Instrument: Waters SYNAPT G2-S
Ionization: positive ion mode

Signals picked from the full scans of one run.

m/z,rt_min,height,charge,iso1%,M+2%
476.246,14.25,5.1e2,-,-,-
564.320,14.26,4.5e2,-,-,-
140.002,14.26,4.2e2,-,-,-
480.268,14.27,4.7e2,-,-,-
229.052,14.27,4.3e2,-,-,-
530.293,14.27,4.1e2,-,-,-
509.325,14.27,4.0e2,-,-,-
503.290,14.27,3.9e2,-,-,-
232.136,14.27,3.4e2,-,-,-
238.136,14.27,3.2e2,-,-,-
260.187,14.27,3.0e2,-,-,-
490.261,14.28,3.5e2,-,-,-
433.207,14.28,4.7e2,-,-,-
665.310,14.28,3.0e2,-,-,-
351.240,14.29,3.7e2,-,-,-
279.170,14.29,3.4e2,-,-,-
436.250,14.30,3.6e2,-,-,-
311.199,14.31,3.2e2,-,-,-
465.248,14.31,5.6e2,-,-,-
472.281,14.31,5.5e2,-,-,-
536.300,14.31,5.3e2,-,-,-
557.299,14.31,4.1e2,-,-,-
476.277,14.31,3.6e2,-,-,-
352.197,14.31,3.2e2,-,-,-
255.165,14.32,5.1e2,-,-,-
423.298,14.32,3.1e2,-,-,-
403.257,14.32,3.0e2,-,-,-
256.965,14.32,3.7e2,-,-,-
330.228,14.32,3.7e2,-,-,-
465.258,14.35,3.5e2,-,-,-
465.241,14.36,3.2e2,-,-,-
517.304,14.37,3.6e2,-,-,-
298.108,14.37,3.1e2,-,-,-
296.694,14.38,3.5e2,-,-,-
369.285,14.38,3.4e2,-,-,-
444.251,14.38,3.0e2,-,-,-
530.286,14.38,4.5e2,-,-,-
564.322,14.38,3.7e2,1,36,-
323.199,14.38,3.2e2,-,-,-
431.220,14.38,3.5e2,-,-,-
238.136,14.38,3.4e2,-,-,-
418.237,14.39,5.0e2,-,-,-
500.279,14.39,4.7e2,-,-,-
229.051,14.39,4.7e2,-,-,-
311.195,14.39,3.9e2,-,-,-
564.336,14.39,6.0e2,-,-,-
359.164,14.39,3.2e2,-,-,-
500.287,14.40,6.0e2,-,-,-
557.299,14.40,3.7e2,-,-,-
621.303,14.40,5.4e2,1,29,-
403.260,14.40,3.2e2,-,-,-
158.997,14.40,3.1e2,-,-,-
543.320,14.40,3.1e2,-,-,-
318.196,14.40,3.0e2,-,-,-
191.147,14.41,3.6e2,-,-,-
551.318,14.41,3.4e2,-,-,-
490.268,14.42,4.5e2,-,-,-
536.301,14.42,3.7e2,-,-,-
500.298,14.45,3.9e2,-,-,-
430.237,14.46,5.1e2,-,-,-
279.094,14.46,5.0e2,-,-,-
551.279,14.46,3.8e2,-,-,-
651.297,14.46,3.1e2,-,-,-
216.070,14.46,3.1e2,-,-,-
486.286,14.47,5.2e2,-,-,-
389.185,14.47,3.0e2,-,-,-
433.209,14.48,4.6e2,-,-,-
548.300,14.48,3.9e2,-,-,-
431.222,14.48,3.8e2,-,-,-
588.376,14.48,3.3e2,-,-,-
546.302,14.48,3.8e2,-,-,-
423.297,14.48,3.7e2,-,-,-
407.261,14.48,3.1e2,-,-,-
294.670,14.49,3.5e2,-,-,-
330.228,14.49,3.5e2,-,-,-
531.293,14.49,3.1e2,-,-,-
389.179,14.49,3.2e2,-,-,-
480.267,14.49,4.8e2,-,-,-
560.306,14.50,5.5e2,-,-,-
295.197,14.50,3.1e2,-,-,-
500.278,14.50,5.1e2,-,-,-
448.248,14.50,4.4e2,-,-,-
263.077,14.50,3.8e2,-,-,-
325.214,14.50,3.6e2,-,-,-
539.239,14.50,3.4e2,-,-,-
310.696,14.50,3.2e2,-,-,-
396.250,14.52,4.0e2,-,-,-
345.711,14.52,4.0e2,-,-,-
425.218,14.52,3.7e2,-,-,-
464.247,14.53,6.0e2,-,-,-
273.167,14.54,4.0e2,-,-,-
408.259,14.54,3.7e2,-,-,-
389.184,14.54,3.7e2,-,-,-
295.192,14.54,3.3e2,-,-,-
395.264,14.54,3.0e2,-,-,-
557.303,14.55,3.7e2,-,-,-
279.095,14.55,3.7e2,-,-,-
311.194,14.55,3.5e2,-,-,-
619.370,14.55,3.4e2,-,-,-
158.999,14.55,3.1e2,-,-,-
451.248,14.56,5.8e2,-,-,-
292.202,14.56,5.0e2,-,-,-
382.294,14.56,3.5e2,-,-,-
465.258,14.56,3.3e2,-,-,-
619.373,14.57,3.9e2,-,-,-
563.326,14.57,3.6e2,-,-,-
222.032,14.60,3.6e2,-,-,-
295.196,14.60,3.5e2,-,-,-
158.997,14.60,3.1e2,-,-,-
533.287,14.60,4.2e2,-,-,-
557.307,14.60,3.6e2,-,-,-
419.223,14.60,3.5e2,-,-,-
435.254,14.61,5.5e2,-,-,-
465.251,14.61,3.7e2,-,-,-
653.418,14.61,3.4e2,-,-,-
666.319,14.61,3.3e2,-,-,-
480.269,14.61,5.0e2,-,-,-
652.413,14.61,4.7e2,-,-,-
431.219,14.61,3.8e2,-,-,-
473.285,14.61,3.6e2,-,-,-
395.263,14.61,3.4e2,-,-,-
294.669,14.61,3.3e2,-,-,-
395.763,14.61,3.1e2,-,-,-
531.285,14.61,3.0e2,-,-,-
545.315,14.62,4.4e2,-,-,-
666.313,14.63,3.7e2,-,-,-
430.240,14.63,3.5e2,-,-,-
256.963,14.63,3.3e2,-,-,-
565.329,14.63,3.1e2,-,-,-
451.243,14.63,3.0e2,-,-,-
652.408,14.63,5.0e2,-,-,-
517.302,14.63,4.1e2,-,-,-
408.255,14.63,3.9e2,-,-,-
464.247,14.63,3.9e2,-,-,-
629.357,14.64,3.0e2,-,-,-
551.322,14.64,5.5e2,-,-,-
396.252,14.64,4.7e2,-,-,-
292.202,14.64,3.9e2,-,-,-
507.261,14.64,3.4e2,-,-,-
615.342,14.64,3.0e2,-,-,-
521.325,14.65,3.6e2,-,-,-
396.247,14.65,3.1e2,-,-,-
413.313,14.65,5.1e2,-,-,-
533.288,14.65,3.9e2,-,-,-
255.167,14.65,3.8e2,-,-,-
565.335,14.65,3.2e2,-,-,-
273.169,14.68,3.8e2,-,-,-
263.074,14.68,3.4e2,-,-,-
563.321,14.70,4.6e2,-,-,-
370.289,14.70,3.7e2,-,-,-
476.252,14.71,3.6e2,-,-,-
619.371,14.71,5.5e2,-,-,-
339.228,14.71,4.0e2,-,-,-
651.300,14.71,4.0e2,1,38,-
223.029,14.71,3.1e2,-,-,-
559.315,14.71,3.0e2,-,-,-
434.261,14.72,4.9e2,-,-,-
325.213,14.72,3.5e2,-,-,-
449.234,14.72,3.2e2,-,-,-
531.295,14.72,3.2e2,-,-,-
634.390,14.72,5.3e2,-,-,-
464.245,14.72,4.1e2,-,-,-
425.213,14.72,3.4e2,1,45,-
435.298,14.72,3.2e2,-,-,-
589.382,14.72,3.2e2,1,40,-
507.254,14.72,3.1e2,-,-,-
592.380,14.72,3.1e2,-,-,-
517.307,14.73,4.6e2,1,41,-
339.229,14.73,3.1e2,-,-,-
490.267,14.73,5.6e2,-,-,-
261.164,14.73,3.9e2,-,-,-
503.288,14.73,3.1e2,-,-,-
465.262,14.73,5.2e2,-,-,-
295.695,14.73,3.5e2,-,-,-
500.301,14.74,4.8e2,-,-,-
506.274,14.74,4.3e2,1,35,-
395.260,14.74,3.7e2,-,-,-
350.720,14.74,3.2e2,-,-,-
246.069,14.75,3.1e2,-,-,-
696.439,14.75,5.1e2,-,-,-
473.293,14.75,4.3e2,-,-,-
336.228,14.75,3.7e2,-,-,-
311.192,14.75,3.0e2,-,-,-
419.222,14.75,3.9e2,-,-,-
611.348,14.75,3.5e2,-,-,-
323.200,14.75,3.1e2,-,-,-
479.277,14.76,4.9e2,1,21,-
294.670,14.76,4.5e2,-,-,-
388.183,14.76,3.3e2,-,-,-
546.320,14.76,3.1e2,-,-,-
435.238,14.77,4.5e2,-,-,-
492.310,14.77,3.0e2,-,-,-
621.302,14.77,4.2e2,1,62,-
430.242,14.77,3.6e2,-,-,-
389.211,14.77,3.4e2,-,-,-
520.317,14.77,3.3e2,-,-,-
589.386,14.78,3.4e2,-,-,-
539.245,14.78,4.1e2,-,-,-
569.336,14.78,3.6e2,-,-,-
350.718,14.79,3.6e2,-,-,-
